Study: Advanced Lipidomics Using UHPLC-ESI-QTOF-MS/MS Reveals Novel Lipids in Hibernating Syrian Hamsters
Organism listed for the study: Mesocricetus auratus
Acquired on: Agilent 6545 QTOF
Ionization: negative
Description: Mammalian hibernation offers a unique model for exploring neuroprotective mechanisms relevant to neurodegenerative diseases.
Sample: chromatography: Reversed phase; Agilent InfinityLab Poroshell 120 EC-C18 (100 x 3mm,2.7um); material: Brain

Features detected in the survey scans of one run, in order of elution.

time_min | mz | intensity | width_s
12.68 | 449.328 | 2.5e3 | 244
12.68 | 669.558 | 1.7e3 | 6
12.68 | 1018.818 | 1.1e3 | 6
12.68 | 694.481 | 5.2e2 | 39
12.70 | 992.805 | 2.9e3 | 5
12.70 | 994.818 | 2.9e3 | 4
12.70 | 821.687 | 7.5e2 | 18
12.70 | 1048.791 | 6.1e2 | 4
12.70 | 131.034 | 6.1e2 | 32
12.70 | 483.301 | 5.4e2 | 10
12.70 | 145.049 | 5.1e2 | 27
12.72 | 433.318 | 7.1e2 | 46
12.72 | 327.182 | 6.4e2 | 55
12.72 | 809.580 | 5.7e2 | 63
12.72 | 483.306 | 5.3e2 | 15
12.72 | 102.975 | 5.1e2 | 15
12.73 | 763.644 | 1.8e3 | 4
12.73 | 217.003 | 1.6e3 | 103
12.75 | 711.614 | 2.7e3 | 5
12.75 | 713.585 | 1.6e3 | 5
12.75 | 551.021 | 1.4e3 | 17
12.75 | 687.568 | 5.9e2 | 3
12.75 | 185.081 | 5.1e2 | 33
12.76 | 443.258 | 6.8e2 | 82
12.76 | 806.987 | 5.5e2 | 113
12.76 | 794.723 | 5.0e2 | 6
12.76 | 83.012 | 4.9e2 | 9
12.77 | 1427.992 | 7.1e2 | 4
12.77 | 863.690 | 6.0e2 | 3
12.77 | 727.658 | 5.5e2 | 5
12.77 | 1449.973 | 5.4e2 | 4
12.78 | 724.681 | 1.8e3 | 6
12.78 | 751.568 | 1.4e3 | 84
12.78 | 720.687 | 6.6e2 | 3
12.78 | 801.691 | 6.4e2 | 8
12.78 | 798.716 | 6.2e2 | 9
12.78 | 822.688 | 6.1e2 | 27
12.80 | 694.670 | 2.1e3 | 4
12.80 | 768.707 | 2.1e3 | 6
12.80 | 1010.814 | 1.4e3 | 3
12.80 | 774.673 | 8.6e2 | 5
12.80 | 771.683 | 5.9e2 | 10
12.81 | 890.701 | 1.7e3 | 5
12.81 | 736.682 | 1.2e3 | 5
12.81 | 737.685 | 9.9e2 | 5
12.81 | 80.917 | 6.3e2 | 8
12.81 | 381.232 | 5.2e2 | 17
12.81 | 719.589 | 1.1e3 | 36
12.83 | 171.138 | 7.4e2 | 4
12.83 | 715.024 | 6.2e2 | 7
12.83 | 1044.834 | 8.3e2 | 4
12.84 | 1023.976 | 6.1e2 | 207
12.84 | 337.204 | 5.8e2 | 58
12.84 | 117.019 | 5.7e2 | 9
12.84 | 96.960 | 5.3e2 | 50
12.85 | 309.173 | 1.0e3 | 40
12.85 | 1008.842 | 5.2e2 | 9
12.85 | 470.278 | 1.7e3 | 62
12.85 | 341.198 | 6.9e2 | 18
12.85 | 707.619 | 6.9e2 | 6
12.85 | 715.017 | 6.3e2 | 58
12.88 | 1060.873 | 6.6e2 | 7
12.88 | 835.701 | 7.3e2 | 21
12.88 | 238.074 | 5.3e2 | 7
12.90 | 1034.859 | 9.3e2 | 7
12.90 | 965.998 | 5.0e2 | 91
12.90 | 751.645 | 1.1e3 | 6
12.90 | 725.631 | 5.7e2 | 9
12.90 | 130.943 | 4.9e2 | 14
12.91 | 138.019 | 5.0e2 | 8
12.93 | 808.740 | 9.0e2 | 5
12.93 | 287.993 | 1.4e3 | 210
12.93 | 1048.866 | 7.0e2 | 5
12.94 | 1020.835 | 1.5e3 | 5
12.94 | 1022.847 | 1.0e3 | 4
12.94 | 185.154 | 9.4e2 | 8
12.94 | 836.702 | 6.9e2 | 10
12.94 | 305.057 | 5.8e2 | 9
12.95 | 738.697 | 3.5e3 | 6
12.95 | 753.715 | 5.4e2 | 4
12.96 | 994.820 | 3.2e3 | 4
12.96 | 741.672 | 6.8e2 | 5
12.96 | 708.687 | 5.3e2 | 3
12.96 | 1076.823 | 5.2e2 | 4
12.96 | 687.023 | 5.2e2 | 28
12.97 | 785.698 | 1.3e3 | 4
12.97 | 758.678 | 8.6e2 | 6
12.97 | 605.019 | 6.6e2 | 9
12.98 | 753.566 | 8.7e2 | 87
12.98 | 834.755 | 6.8e2 | 3
12.99 | 1478.006 | 5.8e2 | 4
12.99 | 83.012 | 5.4e2 | 13
13.00 | 450.330 | 1.1e3 | 98
13.00 | 1456.023 | 8.1e2 | 4
13.00 | 876.813 | 6.8e2 | 4
13.03 | 721.634 | 1.6e3 | 6
13.03 | 860.770 | 9.6e2 | 6
13.03 | 419.239 | 8.9e2 | 90
13.03 | 747.650 | 7.6e2 | 6
13.03 | 483.304 | 5.5e2 | 30
13.03 | 270.251 | 5.1e2 | 38
13.03 | 983.019 | 1.2e3 | 4
13.03 | 752.570 | 8.2e2 | 57
13.03 | 298.156 | 7.4e2 | 6
13.05 | 292.202 | 7.5e2 | 51
13.06 | 263.012 | 5.8e2 | 12
13.08 | 341.199 | 5.9e2 | 16
13.08 | 143.021 | 5.7e2 | 37
13.08 | 605.027 | 5.5e2 | 9
13.09 | 765.660 | 1.5e3 | 5
13.09 | 739.645 | 9.9e2 | 6
13.09 | 1025.043 | 4.9e2 | 107
13.10 | 521.529 | 2.3e3 | 5
13.10 | 983.018 | 1.4e3 | 5
13.12 | 752.712 | 1.9e3 | 6
13.12 | 766.728 | 1.1e3 | 4
13.12 | 93.034 | 6.0e2 | 22
13.12 | 868.001 | 5.3e2 | 76
13.12 | 195.025 | 5.1e2 | 34
13.12 | 610.967 | 5.0e2 | 16
13.14 | 331.036 | 6.8e2 | 9
13.15 | 796.738 | 2.1e3 | 6
13.15 | 764.714 | 7.2e2 | 8
13.15 | 722.702 | 6.2e2 | 8
13.15 | 799.713 | 6.5e2 | 6
13.15 | 1126.888 | 5.0e2 | 6
13.16 | 1088.905 | 2.0e3 | 6
13.16 | 1036.874 | 8.1e2 | 11
13.19 | 312.298 | 5.9e2 | 44
13.20 | 83.930 | 8.8e2 | 7
13.20 | 583.245 | 5.4e2 | 50
13.21 | 1062.890 | 1.5e3 | 10
13.21 | 169.086 | 5.9e2 | 16
13.21 | 839.026 | 5.7e2 | 73
13.21 | 475.407 | 5.3e2 | 6
13.24 | 253.217 | 7.4e2 | 9
13.24 | 877.797 | 8.7e2 | 5
13.24 | 509.018 | 5.5e2 | 6
13.24 | 389.290 | 5.4e2 | 40
13.24 | 239.128 | 4.8e2 | 7
13.24 | 551.025 | 1.7e3 | 32
13.24 | 427.018 | 1.6e3 | 89
13.24 | 1022.852 | 1.0e3 | 5
13.24 | 938.989 | 4.9e2 | 36
13.24 | 540.981 | 4.9e2 | 29
13.26 | 861.675 | 1.1e3 | 4
13.30 | 513.991 | 6.3e2 | 55
13.31 | 766.728 | 2.9e3 | 6
13.31 | 270.251 | 5.9e2 | 20
13.31 | 455.027 | 5.0e2 | 51
13.31 | 551.009 | 1.6e3 | 3
13.31 | 769.703 | 7.4e2 | 5
13.33 | 810.755 | 2.8e3 | 6
13.33 | 619.032 | 5.9e2 | 95
13.33 | 742.684 | 5.0e2 | 3
13.33 | 862.786 | 2.9e3 | 4
13.33 | 535.545 | 1.6e3 | 6
13.33 | 813.729 | 8.9e2 | 5
13.33 | 865.761 | 6.6e2 | 4
13.33 | 101.060 | 5.1e2 | 8
13.34 | 239.067 | 1.4e3 | 81
13.35 | 1038.892 | 6.8e2 | 11
13.35 | 1106.919 | 5.6e2 | 6
13.35 | 891.775 | 5.1e2 | 4
13.36 | 888.802 | 1.6e3 | 5
13.36 | 536.548 | 7.0e2 | 7
13.36 | 786.709 | 5.6e2 | 9
13.37 | 1064.907 | 1.0e3 | 7
13.37 | 904.844 | 8.5e2 | 6
13.37 | 471.001 | 6.6e2 | 16
13.37 | 399.023 | 6.4e2 | 34
13.37 | 773.001 | 5.0e2 | 11
13.39 | 483.304 | 5.1e2 | 18
13.43 | 864.800 | 5.1e2 | 9
13.43 | 687.022 | 6.3e2 | 59
13.44 | 118.969 | 1.0e3 | 21
13.45 | 117.019 | 5.0e2 | 8
13.46 | 983.018 | 1.2e3 | 4
13.46 | 337.204 | 5.8e2 | 21
13.46 | 892.832 | 5.4e2 | 8
13.49 | 238.074 | 5.3e2 | 19
13.49 | 633.019 | 1.2e3 | 37
13.49 | 509.021 | 6.3e2 | 26
13.51 | 529.273 | 8.3e2 | 52
13.52 | 780.744 | 1.2e3 | 7
13.52 | 754.569 | 6.1e2 | 10
13.52 | 396.393 | 4.9e2 | 19
13.54 | 779.590 | 3.2e3 | 85
13.54 | 824.769 | 1.0e3 | 8
13.55 | 792.744 | 9.2e2 | 6
13.56 | 1090.922 | 8.2e2 | 8
13.56 | 888.801 | 7.1e2 | 5
13.58 | 549.561 | 1.1e3 | 5
13.58 | 693.971 | 5.6e2 | 16
13.59 | 715.025 | 6.2e2 | 6
13.63 | 905.828 | 1.3e3 | 9
13.63 | 690.998 | 8.0e2 | 72
13.63 | 242.176 | 5.6e2 | 69
13.63 | 430.016 | 5.4e2 | 16
13.64 | 119.946 | 5.8e2 | 52
